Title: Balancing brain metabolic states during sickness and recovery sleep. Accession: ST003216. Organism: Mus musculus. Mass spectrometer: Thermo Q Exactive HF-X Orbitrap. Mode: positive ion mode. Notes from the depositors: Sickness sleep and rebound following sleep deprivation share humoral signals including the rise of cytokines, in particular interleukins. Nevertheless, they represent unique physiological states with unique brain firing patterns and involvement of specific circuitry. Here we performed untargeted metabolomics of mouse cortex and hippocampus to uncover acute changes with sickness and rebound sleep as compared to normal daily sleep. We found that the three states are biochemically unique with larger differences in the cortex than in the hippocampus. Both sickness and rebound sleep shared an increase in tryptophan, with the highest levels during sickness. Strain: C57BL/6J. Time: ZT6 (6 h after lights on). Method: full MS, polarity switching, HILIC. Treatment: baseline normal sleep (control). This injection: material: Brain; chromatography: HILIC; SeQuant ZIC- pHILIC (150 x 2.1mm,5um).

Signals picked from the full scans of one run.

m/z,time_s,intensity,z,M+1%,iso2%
462.2923,288,2.6e5,-,-,-
128.1088,288,1.6e5,-,-,-
182.1603,289,1.3e6,-,-,-
119.0727,290,1.5e5,-,-,-
304.2993,291,1.7e5,-,-,-
488.1765,291,1.5e5,-,-,-
263.0361,292,2.4e5,-,-,-
212.0698,293,3.0e5,-,-,-
136.0869,293,2.7e5,-,-,-
111.0916,293,2.1e5,-,-,-
222.1336,295,1.4e5,-,-,-
85.0760,296,3.4e6,-,-,-
135.1015,296,3.2e6,-,-,-
101.0709,296,1.2e6,-,-,-
98.0713,296,1.1e6,-,-,-
103.0866,296,9.1e5,-,-,-
110.0712,296,8.1e5,-,-,-
84.0556,296,6.6e5,-,-,-
119.0813,296,4.3e5,-,-,-
115.0866,296,2.2e5,-,-,-
84.0807,296,1.3e5,-,-,-
167.0927,296,1.3e5,-,-,-
212.0901,300,4.3e5,-,-,-
159.0651,301,3.9e5,-,-,-
285.2977,301,1.3e5,-,-,-
391.9601,303,1.6e5,-,-,-
337.1488,303,1.4e5,-,-,-
166.0974,306,1.2e6,-,-,-
212.0890,306,4.3e5,-,-,-
188.1644,306,1.4e5,-,-,-
201.1484,307,1.4e5,-,-,-
208.1272,307,1.3e5,-,-,-
110.0600,307,1.3e5,-,-,-
384.3183,307,1.2e5,-,-,-
124.0967,308,2.4e6,-,-,-
95.0491,308,1.6e5,-,-,-
176.1179,309,8.7e5,1,21,-
104.1069,309,8.0e5,-,-,-
229.1432,309,1.5e5,-,-,-
306.1808,309,1.4e5,-,-,-
155.1430,309,1.3e5,-,-,-
343.2949,309,1.3e5,-,-,-
903.8191,309,1.3e5,-,-,-
200.1725,309,1.2e5,-,-,-
128.1013,311,3.0e6,1,13,-
174.1126,311,1.3e5,-,-,-
175.1163,312,1.1e6,1,19,17
414.2446,312,4.2e5,-,-,-
110.0777,312,2.9e5,-,-,-
217.1399,312,2.3e5,-,-,-
254.0905,312,1.9e5,-,-,-
674.5046,312,1.9e5,-,-,-
100.0933,312,1.9e5,-,-,-
137.0808,313,3.2e6,-,-,-
140.0793,313,8.8e5,-,-,-
158.0898,313,5.7e5,-,-,-
387.2006,313,5.1e5,-,-,-
351.2191,313,4.4e5,-,-,-
383.2170,313,2.9e5,-,-,-
215.0940,313,2.5e5,-,-,-
101.0693,313,2.0e5,-,-,-
157.0859,313,1.8e5,-,-,-
166.0862,313,1.6e5,-,-,-
198.0954,313,1.6e5,-,-,-
244.1904,313,1.4e5,-,-,-
128.0968,313,1.2e5,-,-,-
152.1281,314,1.7e6,-,-,-
176.1097,314,8.5e5,-,-,-
114.0726,314,8.2e5,-,-,-
176.0942,314,7.8e5,-,-,-
152.1075,314,6.0e5,-,-,-
212.0902,314,5.7e5,-,-,-
412.2024,314,5.1e5,-,-,-
174.1068,314,3.6e5,-,-,-
212.1184,314,3.2e5,-,-,-
98.0777,314,2.8e5,-,-,-
129.1157,314,2.7e5,-,-,-
85.0759,315,1.9e6,-,-,-
83.0603,315,1.2e6,-,-,-
99.0552,315,7.2e5,-,-,-
103.0865,315,5.2e5,-,-,-
212.0705,315,4.5e5,-,-,-
129.0927,315,3.3e5,-,-,-
198.1123,315,1.8e5,-,-,-
176.1009,315,1.7e5,-,-,-
128.1186,315,1.5e5,-,-,-
213.1846,315,1.5e5,-,-,-
125.0597,315,1.3e5,-,-,-
98.0712,316,1.0e6,-,-,-
73.0760,316,5.4e5,-,-,-
140.0817,316,4.7e5,-,-,-
122.0712,316,3.1e5,-,-,-
138.0661,316,1.9e5,-,-,-
136.0869,316,1.7e5,-,-,-
199.1162,316,1.5e5,-,-,-
150.0660,316,1.5e5,-,-,-
176.1324,317,7.4e5,-,-,-
212.1205,317,4.2e5,-,-,-
176.0971,317,3.2e5,-,-,-
702.5355,317,1.2e5,-,-,-
